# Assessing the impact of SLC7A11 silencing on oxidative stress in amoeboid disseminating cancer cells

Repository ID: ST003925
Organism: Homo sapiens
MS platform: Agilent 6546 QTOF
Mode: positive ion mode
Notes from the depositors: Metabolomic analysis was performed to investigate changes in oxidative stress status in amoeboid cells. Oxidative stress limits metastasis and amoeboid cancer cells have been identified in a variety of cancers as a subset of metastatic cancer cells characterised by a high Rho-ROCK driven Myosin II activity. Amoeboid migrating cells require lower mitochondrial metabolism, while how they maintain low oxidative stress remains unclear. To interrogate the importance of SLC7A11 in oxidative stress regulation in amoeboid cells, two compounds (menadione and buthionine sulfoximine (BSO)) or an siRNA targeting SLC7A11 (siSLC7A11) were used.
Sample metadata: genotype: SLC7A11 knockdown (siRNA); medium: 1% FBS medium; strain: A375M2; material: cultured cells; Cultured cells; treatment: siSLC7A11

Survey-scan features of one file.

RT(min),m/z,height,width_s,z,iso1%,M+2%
8.45,102.942,6.9e3,18,-,-,-
8.45,727.660,6.4e3,7,-,-,-
8.45,848.599,6.2e3,5,3,119,-
8.45,727.945,6.1e3,6,-,-,-
8.45,545.946,6.1e3,19,-,-,-
8.45,727.514,5.9e3,8,-,-,-
8.45,848.759,5.8e3,4,-,-,-
8.47,295.091,9.5e3,6,-,-,-
8.47,727.797,6.9e3,7,-,-,-
8.47,857.739,6.6e3,6,-,-,-
8.47,209.127,6.1e3,10,-,-,-
8.49,710.363,1.5e4,6,-,-,-
8.49,993.302,1.2e4,5,1,45,-
8.49,604.789,8.1e3,20,-,-,-
8.49,715.494,8.0e3,4,-,-,-
8.49,621.317,7.2e3,5,-,-,-
8.49,857.236,6.0e3,5,3,151,-
8.49,1028.892,5.7e3,4,-,-,-
8.49,218.909,5.7e3,20,-,-,-
8.49,218.066,5.4e3,4,-,-,-
8.50,116.940,2.9e4,20,-,-,-
8.50,710.218,2.9e4,5,-,-,-
8.50,709.788,2.7e4,6,-,-,-
8.50,993.503,1.5e4,6,-,-,-
8.50,993.700,1.4e4,5,-,-,-
8.50,993.901,1.2e4,5,-,-,-
8.50,827.749,1.2e4,9,-,-,-
8.50,306.189,1.2e4,7,-,-,-
8.50,397.216,1.2e4,6,-,-,-
8.50,376.891,9.2e3,21,-,-,-
8.50,710.502,9.0e3,6,-,-,-
8.50,450.808,8.4e3,18,-,-,-
8.50,857.412,7.9e3,7,3,90,-
8.50,834.405,7.3e3,5,3,78,-
8.50,362.755,7.3e3,7,2,49,-
8.50,994.099,7.2e3,6,-,-,-
8.50,621.569,6.7e3,5,-,-,-
8.50,626.765,6.5e3,15,-,-,-
8.50,857.905,6.4e3,4,-,-,-
8.50,715.351,6.3e3,5,-,-,-
8.50,834.239,6.1e3,7,3,98,-
8.50,864.063,5.9e3,4,-,-,-
8.50,857.252,5.7e3,9,3,158,-
8.50,224.885,5.6e3,14,-,-,-
8.50,230.889,5.4e3,21,-,-,-
8.52,993.490,1.6e4,9,-,-,-
8.52,710.357,1.5e4,7,-,-,-
8.52,196.916,1.4e4,20,-,-,-
8.52,275.108,1.3e4,10,-,-,-
8.52,566.842,1.1e4,18,-,-,-
8.52,709.645,1.0e4,7,1,50,-
8.52,993.291,7.7e3,7,1,68,-
8.52,109.942,7.3e3,19,-,-,-
8.52,282.891,7.1e3,18,-,-,-
8.52,126.935,7.1e3,18,-,-,-
8.52,863.732,6.5e3,7,3,79,-
8.52,491.177,6.2e3,13,-,-,-
8.54,144.101,1.9e4,10,-,-,-
8.54,180.929,1.8e4,19,-,-,-
8.54,298.869,1.5e4,19,-,-,-
8.54,246.933,1.2e4,21,-,-,-
8.54,255.096,1.2e4,17,1,14,-
8.54,469.005,6.4e3,17,-,-,-
8.55,209.090,1.3e4,20,1,19,-
8.55,200.928,7.1e3,21,-,-,-
8.55,293.043,7.1e3,16,-,-,-
8.57,198.939,2.2e4,19,-,-,-
8.57,117.930,1.1e4,19,-,-,-
8.57,227.174,8.6e3,4,-,-,-
8.59,155.081,2.9e4,6,-,-,-
8.59,249.156,1.6e4,7,-,-,-
8.59,237.084,9.0e3,3,-,-,-
8.59,626.773,5.4e3,18,-,-,-
8.60,848.756,7.9e3,5,3,130,-
8.60,727.793,7.4e3,6,-,-,-
8.60,849.084,7.0e3,7,-,-,-
8.60,848.768,5.7e3,3,3,180,-
8.60,211.106,5.5e3,5,-,-,-
8.62,617.822,2.5e4,4,2,69,-
8.62,736.639,1.7e4,4,-,-,-
8.62,711.357,1.1e4,4,-,-,-
8.62,711.788,1.1e4,4,-,-,-
8.62,295.127,1.0e4,4,-,-,-
8.62,858.910,9.6e3,3,3,159,-
8.62,1027.695,9.6e3,5,1,28,-
8.62,848.926,8.9e3,7,3,80,-
8.62,1234.899,8.7e3,4,-,-,-
8.62,1028.088,8.5e3,6,-,-,-
8.62,993.099,8.4e3,8,-,-,-
8.62,727.801,8.2e3,15,-,-,-
8.62,852.581,7.7e3,4,-,-,-
8.62,827.420,7.6e3,4,2,92,-
8.62,728.081,7.1e3,5,-,-,-
8.62,788.420,6.4e3,4,-,-,-
8.62,728.225,6.4e3,5,-,-,-
8.62,1063.089,5.8e3,4,-,-,-
8.62,1066.077,5.7e3,6,-,-,-
8.62,278.905,5.6e3,20,-,-,-
8.62,882.075,5.5e3,5,3,152,-
8.64,618.071,2.9e4,6,-,-,-
